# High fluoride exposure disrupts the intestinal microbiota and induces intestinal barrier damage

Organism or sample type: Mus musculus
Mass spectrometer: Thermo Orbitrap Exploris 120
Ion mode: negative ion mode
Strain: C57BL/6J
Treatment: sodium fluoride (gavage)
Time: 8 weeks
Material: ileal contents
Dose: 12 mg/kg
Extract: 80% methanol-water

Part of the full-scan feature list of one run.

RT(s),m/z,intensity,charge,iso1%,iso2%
39,221.9837,3.2e6,-,-,-
39,414.1242,3.2e6,1,20,-
39,509.0740,1.9e6,1,23,-
39,267.0716,1.4e6,-,-,-
39,324.9832,1.3e6,-,-,-
39,289.0689,1.0e6,-,-,-
39,168.0355,6.9e5,-,-,-
39,282.0507,6.8e5,-,-,-
39,197.0218,6.3e5,-,-,-
39,421.0580,6.2e5,-,-,-
39,617.2032,6.0e5,-,-,-
39,242.1140,5.0e5,-,-,-
39,310.0781,4.9e5,-,-,-
39,174.0454,4.8e5,-,-,-
39,158.8463,4.2e5,-,-,-
39,197.0122,4.0e5,-,-,-
39,471.9794,3.8e5,-,-,-
39,157.0363,3.1e6,-,-,-
39,356.1187,2.5e6,1,13,-
39,78.9589,1.6e6,-,-,-
39,455.0940,1.5e6,-,-,-
39,220.0821,1.2e6,-,-,-
39,72.9929,8.1e5,-,-,-
39,203.7986,7.6e5,-,-,-
39,258.0378,7.2e5,-,-,-
39,583.1105,7.2e5,-,-,-
39,632.1627,6.6e5,-,-,-
39,196.0723,5.1e5,-,-,-
39,140.9860,4.9e5,-,-,-
39,425.0528,4.5e5,-,-,-
39,428.0563,3.9e5,-,-,-
39,293.0808,3.9e5,-,-,-
39,203.9603,3.8e5,-,-,-
39,525.0683,3.8e5,-,-,-
40,300.0081,1.6e6,-,-,-
40,82.9718,1.5e6,-,-,-
40,129.0190,1.4e6,-,-,-
40,136.0070,1.2e6,-,-,-
40,529.1874,9.0e5,-,-,-
40,412.1084,8.5e5,-,-,-
40,382.1313,6.9e5,-,-,-
40,354.9876,6.6e5,-,-,-
40,122.9754,6.4e5,-,-,-
40,212.0406,5.8e5,-,-,-
40,362.9386,4.8e5,-,-,-
40,269.0539,4.7e5,-,-,-
40,300.0388,3.0e6,-,-,-
40,318.0589,2.4e6,-,-,-
40,302.0060,1.7e6,-,-,-
40,258.0730,1.6e6,-,-,-
40,177.0400,1.4e6,-,-,-
40,332.0746,1.1e6,-,-,-
40,80.9166,8.1e5,-,-,-
40,398.1291,6.1e5,-,-,-
40,257.9814,6.0e5,-,-,-
40,192.9921,5.7e5,-,-,-
40,250.9935,5.3e5,-,-,-
40,329.0111,2.6e6,1,12,-
40,191.0193,2.4e6,-,-,-
40,243.9656,1.9e6,-,-,-
40,366.0562,1.6e6,-,-,-
40,367.0917,1.4e6,-,-,-
40,406.0745,1.4e6,-,-,-
40,400.9448,1.3e6,-,-,-
40,270.0647,1.2e6,-,-,-
40,229.0825,1.2e6,-,-,-
40,428.1427,1.0e6,-,-,-
40,304.1143,6.5e5,-,-,-
40,459.1377,5.7e5,-,-,-
40,242.0777,5.4e5,-,-,-
40,221.0598,5.2e5,-,-,-
40,294.0500,4.9e5,-,-,-
40,303.1303,2.9e6,-,-,-
40,215.1032,2.6e6,-,-,-
40,149.0451,2.0e6,-,-,-
40,400.1449,1.4e6,-,-,-
40,196.8108,1.3e6,-,-,-
40,205.8391,1.3e6,-,-,-
40,266.0041,1.1e6,-,-,-
40,319.9274,8.0e5,-,-,-
40,387.1063,6.7e5,-,-,-
40,191.9855,6.6e5,-,-,-
40,194.9461,5.4e5,-,-,-
40,259.9239,4.9e5,-,-,-
40,236.0228,4.3e5,-,-,-
40,217.9794,4.2e5,-,-,-
40,183.0060,4.0e5,-,-,-
40,403.1458,3.7e5,-,-,-
41,372.1071,2.3e6,-,-,-
41,332.0646,1.8e6,-,-,-
41,207.8363,1.3e6,-,-,-
41,269.0748,8.1e5,-,-,-
41,78.9187,5.0e5,-,-,-
41,209.8334,4.9e5,-,-,-
41,400.1019,1.9e6,1,19,-
41,243.0980,1.7e6,-,-,-
41,166.0175,1.5e6,-,-,-
41,297.0697,9.7e5,-,-,-
41,185.0927,9.2e5,-,-,-
41,332.1090,7.8e5,-,-,-
41,351.0560,7.2e5,-,-,-
41,422.0835,5.0e5,-,-,-
41,300.0576,3.2e6,-,-,-
41,111.0196,3.1e6,-,-,-
41,231.0981,2.7e6,-,-,-
41,262.0594,2.5e6,-,-,-
41,186.0184,2.3e6,-,-,-
41,443.1158,1.9e6,-,-,-
41,248.0770,1.7e6,-,-,-
41,284.0537,1.5e6,-,-,-
41,368.0755,1.2e6,-,-,-
41,376.1350,1.1e6,-,-,-
41,286.0150,1.0e6,-,-,-
41,209.0661,9.8e5,-,-,-
41,192.0331,7.4e5,-,-,-
41,204.0509,7.2e5,-,-,-
41,188.0155,7.2e5,-,-,-
41,353.0825,7.2e5,-,-,-
41,363.0782,6.6e5,-,-,-
41,415.1015,5.8e5,-,-,-
41,294.0307,5.1e5,-,-,-
41,283.0508,5.0e5,-,-,-
41,416.1048,5.0e5,-,-,-
41,286.0506,4.3e5,-,-,-
41,288.0119,4.0e5,-,-,-
42,314.0735,3.1e6,-,-,-
42,476.1259,3.0e6,1,34,-
42,411.0895,2.8e6,1,15,-
42,202.9973,2.7e6,-,-,-
42,314.0173,2.5e6,-,-,-
42,264.9973,2.4e6,-,-,-
42,115.0034,2.3e6,-,-,-
42,231.9408,2.2e6,-,-,-
42,239.0434,2.2e6,-,-,-
42,361.0624,2.2e6,-,-,-
42,279.0037,2.1e6,-,-,-
42,230.0161,1.8e6,-,-,-
42,281.0536,1.7e6,-,-,-
42,458.1154,1.6e6,-,-,-
42,150.0418,1.5e6,-,-,-
42,293.0192,1.4e6,-,-,-
42,418.0663,1.4e6,-,-,-
42,187.1083,1.3e6,-,-,-
42,168.0177,1.3e6,-,-,-
42,124.0148,1.2e6,-,-,-
42,173.0563,1.2e6,-,-,-
42,204.9942,9.6e5,-,-,-
42,385.1102,9.6e5,-,-,-
42,116.0714,9.4e5,-,-,-
42,183.0155,8.9e5,-,-,-
42,390.1142,8.5e5,-,-,-
42,334.0457,7.8e5,-,-,-
42,359.0471,7.5e5,-,-,-
42,371.0942,7.4e5,-,-,-
42,266.0624,7.1e5,-,-,-
42,341.0381,6.9e5,-,-,-
42,264.0562,6.8e5,-,-,-
42,302.0986,6.6e5,-,-,-
42,241.0405,6.2e5,-,-,-
42,187.0719,6.1e5,-,-,-
42,251.9981,6.1e5,-,-,-
42,350.1080,6.0e5,-,-,-
42,433.0253,6.0e5,-,-,-
42,318.0698,6.0e5,-,-,-
42,248.1134,5.7e5,-,-,-
42,391.1029,5.4e5,-,-,-
42,262.0247,5.3e5,-,-,-
42,264.9881,5.1e5,-,-,-
42,116.0350,4.9e5,-,-,-
42,144.0298,4.5e5,-,-,-
42,71.0137,4.5e5,-,-,-
42,343.1361,4.3e5,-,-,-
42,163.0608,4.1e5,-,-,-
42,288.0839,3.9e5,-,-,-
42,430.0521,3.9e5,-,-,-
42,302.0653,3.2e6,1,11,36
42,266.0879,2.4e6,1,12,-
42,357.0302,2.3e6,-,-,-
42,306.0571,2.2e6,1,12,-
42,261.0722,1.4e6,-,-,-
42,226.9762,1.4e6,-,-,-
42,389.9785,1.1e6,-,-,-
42,217.1189,8.4e5,-,-,-
42,355.0435,7.2e5,-,-,-
42,119.0347,6.5e5,-,-,-
42,322.0394,5.7e5,-,-,-
42,240.9532,4.3e5,-,-,-
42,468.0667,4.1e5,-,-,-
42,354.1030,9.1e5,-,-,-
42,377.0831,7.0e5,-,-,-
42,218.0665,6.9e5,-,-,-
42,369.0599,4.5e5,-,-,-
43,257.9273,8.4e5,-,-,-
43,174.0404,5.6e5,-,-,-
43,199.9810,3.9e5,-,-,-
43,221.9508,2.4e6,-,-,-
43,238.0247,2.0e6,1,11,26
43,251.0780,1.1e6,-,-,-
43,253.9987,8.9e5,-,-,-
43,295.9832,8.6e5,-,-,-
43,154.9279,7.5e5,-,-,-
43,245.1137,7.3e5,-,-,-
43,287.0551,6.1e5,-,-,-
43,311.9570,3.8e5,-,-,-
43,180.0662,1.8e6,-,-,-
43,148.0434,1.1e6,-,-,-
43,383.1211,5.9e5,-,-,-
43,297.9801,5.6e5,-,-,-
43,108.9017,4.6e5,-,-,-
43,300.0250,3.9e5,-,-,-
44,248.0533,5.3e5,-,-,-
44,279.9092,6.3e5,-,-,-
44,239.9241,4.1e5,-,-,-
44,147.0295,3.9e5,-,-,-
45,119.9467,7.5e5,-,-,-
45,187.8606,6.0e5,-,-,-
45,190.9724,4.9e5,-,-,-
45,284.9462,3.9e5,-,-,-
45,290.0624,1.6e6,-,-,-
45,225.9861,7.9e5,-,-,-
45,231.0229,5.4e5,-,-,-
45,146.9656,4.9e5,-,-,-
45,189.8576,3.9e5,-,-,-
45,273.0722,1.4e6,1,12,-
45,217.0073,5.2e5,-,-,-
46,246.9773,3.2e6,-,-,-
46,185.9935,6.3e5,-,-,-
46,104.9536,4.1e5,-,-,-
46,208.9845,1.0e6,-,-,-
46,102.9566,1.0e6,-,-,-
47,280.0102,4.8e5,-,-,-
47,279.0263,9.2e5,-,-,-
47,310.1137,4.7e5,-,-,-
47,160.0611,4.6e5,-,-,-
47,146.9827,3.9e5,-,-,-
48,301.0652,6.2e5,-,-,-
48,118.0507,2.1e6,-,-,-
48,104.0351,1.7e6,-,-,-
48,96.9599,1.1e6,-,-,-
48,191.9943,5.7e5,-,-,-
49,220.0029,3.9e5,-,-,-
49,399.0453,1.5e6,1,13,-
49,227.0669,6.4e5,1,13,-
49,214.0329,5.6e5,-,-,-
50,118.0507,1.9e6,-,-,-
50,112.9854,1.8e6,-,-,-
51,75.0086,2.0e6,-,-,-
52,87.0086,2.2e6,-,-,-
52,235.9256,7.5e5,-,-,-
52,111.0198,1.8e6,-,-,-
52,118.0507,1.5e6,-,-,-
52,391.9953,7.2e5,1,14,-
52,243.9563,4.1e5,-,-,-
54,146.9383,3.9e5,-,-,-
54,224.0230,7.5e5,1,8,-
54,190.9280,8.5e5,-,-,-
55,75.0086,1.9e6,-,-,-
55,388.0535,4.4e5,1,15,-
55,103.0034,2.2e6,-,-,-
55,351.0559,6.3e5,1,17,-
55,196.8845,4.0e5,-,-,-
56,242.0777,2.4e6,1,10,-
56,288.0832,1.7e6,1,10,-
56,262.0014,1.5e6,-,-,-
56,278.0544,1.1e6,1,8,31
56,194.9271,6.5e5,-,-,-
56,186.0184,6.2e5,-,-,-
56,239.0435,3.7e5,-,-,-
56,241.9793,3.0e6,1,6,8
56,217.0825,2.3e6,1,9,-
56,262.0246,3.1e6,-,-,-
56,301.0420,1.4e6,-,-,-
56,219.0190,7.5e5,-,-,-
56,235.0080,6.5e5,-,-,-
56,187.1084,6.3e5,-,-,-
56,271.0316,5.4e5,-,-,-
56,406.0111,5.1e5,-,-,-
56,371.0947,4.0e5,-,-,-
57,430.0524,3.0e6,1,15,-
57,292.0350,2.7e6,1,8,5
57,145.0139,2.3e6,-,-,-
57,210.0437,1.9e6,-,-,-
57,313.0420,1.6e6,-,-,-
57,231.0981,1.5e6,-,-,-
57,415.9956,9.2e5,-,-,-
57,385.1103,8.9e5,-,-,-
57,257.0158,7.8e5,-,-,-
57,272.0879,7.6e5,-,-,-
57,399.1259,7.0e5,-,-,-
57,376.1354,5.6e5,-,-,-
57,202.9972,5.6e5,-,-,-
57,314.0733,5.5e5,-,-,-
57,367.9968,5.4e5,-,-,-
57,330.1297,5.4e5,-,-,-
57,271.9899,5.2e5,-,-,-
57,234.0073,5.1e5,-,-,-
57,230.0162,5.0e5,-,-,-
57,373.0556,4.8e5,-,-,-
57,229.0825,4.7e5,-,-,-
57,424.9441,4.7e5,-,-,-
57,223.0753,4.6e5,-,-,-
57,320.0440,4.0e5,-,-,-
57,329.0728,3.8e5,-,-,-
57,671.1045,2.4e6,1,23,-
57,503.0766,2.4e6,-,-,-
57,357.0302,2.3e6,1,11,-
57,147.0295,2.0e6,-,-,-
57,168.0178,1.9e6,-,-,-
57,457.0951,1.8e6,1,17,-
57,302.0986,1.7e6,1,12,-
57,433.0146,1.7e6,1,14,-
57,124.0149,1.7e6,-,-,-
57,342.0681,1.5e6,1,13,-
57,350.1081,1.4e6,1,11,-
57,467.0900,9.0e5,-,-,-
57,257.0523,8.0e5,-,-,-
57,315.0575,7.5e5,-,-,-
57,378.0715,7.5e5,-,-,-
57,429.1004,7.4e5,-,-,-
57,518.1366,7.4e5,-,-,-
57,187.0415,7.2e5,-,-,-
57,443.1159,7.2e5,-,-,-
57,271.0564,7.2e5,-,-,-
57,197.9896,6.7e5,-,-,-
57,301.9971,6.5e5,-,-,-
57,237.0546,6.4e5,-,-,-
57,300.0579,6.1e5,-,-,-
57,320.0644,6.1e5,-,-,-
57,556.9956,5.7e5,-,-,-
57,489.0763,5.7e5,-,-,-
57,187.0721,5.2e5,-,-,-
57,601.0466,4.8e5,-,-,-
57,299.0372,4.6e5,-,-,-
57,166.0129,4.6e5,-,-,-
57,376.0556,4.5e5,-,-,-
57,308.0615,4.5e5,-,-,-
57,423.0751,4.3e5,-,-,-
57,658.1023,4.1e5,-,-,-
57,391.1015,4.1e5,-,-,-
57,248.1134,4.0e5,-,-,-
57,337.0700,4.0e5,-,-,-
57,397.1101,3.9e5,-,-,-
57,236.0592,3.9e5,-,-,-
57,488.0921,3.7e5,-,-,-
57,249.0069,2.7e6,1,8,5
57,183.0155,2.0e6,-,-,-
57,122.0245,1.2e6,-,-,-
57,210.0074,1.1e6,1,21,-
57,231.0617,9.1e5,-,-,-
57,255.0473,7.7e5,-,-,-
57,538.0187,7.7e5,-,-,-
57,332.1091,7.3e5,-,-,-
57,321.0485,7.2e5,-,-,-
57,392.1121,6.2e5,-,-,-
57,206.0488,5.9e5,-,-,-
57,378.0351,5.1e5,-,-,-
57,232.0456,5.0e5,-,-,-
57,316.1141,4.5e5,-,-,-
57,216.0985,4.4e5,-,-,-
57,498.1582,4.2e5,-,-,-
57,151.0258,4.1e5,-,-,-
58,275.0878,3.0e6,1,13,-
58,318.0444,1.1e6,-,-,-
58,286.9697,8.6e5,-,-,-
58,116.0350,4.0e5,-,-,-
58,405.9672,3.9e5,-,-,-
58,566.1147,3.7e5,-,-,-
58,257.0773,2.2e6,1,14,-
58,328.0893,1.0e6,-,-,-
58,356.1088,5.5e5,-,-,-
58,293.9733,4.8e5,-,-,-
58,341.0281,2.3e6,1,11,-
58,306.0571,2.2e6,1,12,-
58,404.1300,1.2e6,1,16,-
58,164.0116,4.6e5,-,-,-
58,218.0665,1.7e6,1,10,-
58,196.0223,5.2e5,-,-,-
58,247.9840,4.9e5,-,-,-
59,344.0754,1.9e6,1,14,-
59,325.0162,8.8e5,1,13,-
60,248.0534,1.0e6,1,14,21
60,238.0247,4.7e5,-,-,-
60,190.0353,4.5e5,-,-,-
60,451.0354,1.7e6,-,-,-
60,424.1351,1.1e6,1,16,-
60,217.1189,7.6e5,1,14,-
60,513.0250,6.9e5,-,-,-
60,591.1969,4.5e5,2,60,-
60,399.0954,1.1e6,1,20,8
60,723.2869,7.9e5,1,36,-
60,216.0428,7.6e5,-,-,-
60,278.0334,5.6e5,-,-,-
60,453.0323,5.3e5,1,30,-
60,506.0619,5.3e5,1,27,-
60,641.1300,5.0e5,1,31,-
60,226.0716,4.6e5,-,-,-
60,284.0630,3.9e5,-,-,-
60,594.1373,3.8e5,1,29,-
60,461.0642,2.7e6,1,27,6
60,542.2132,2.3e6,1,31,10
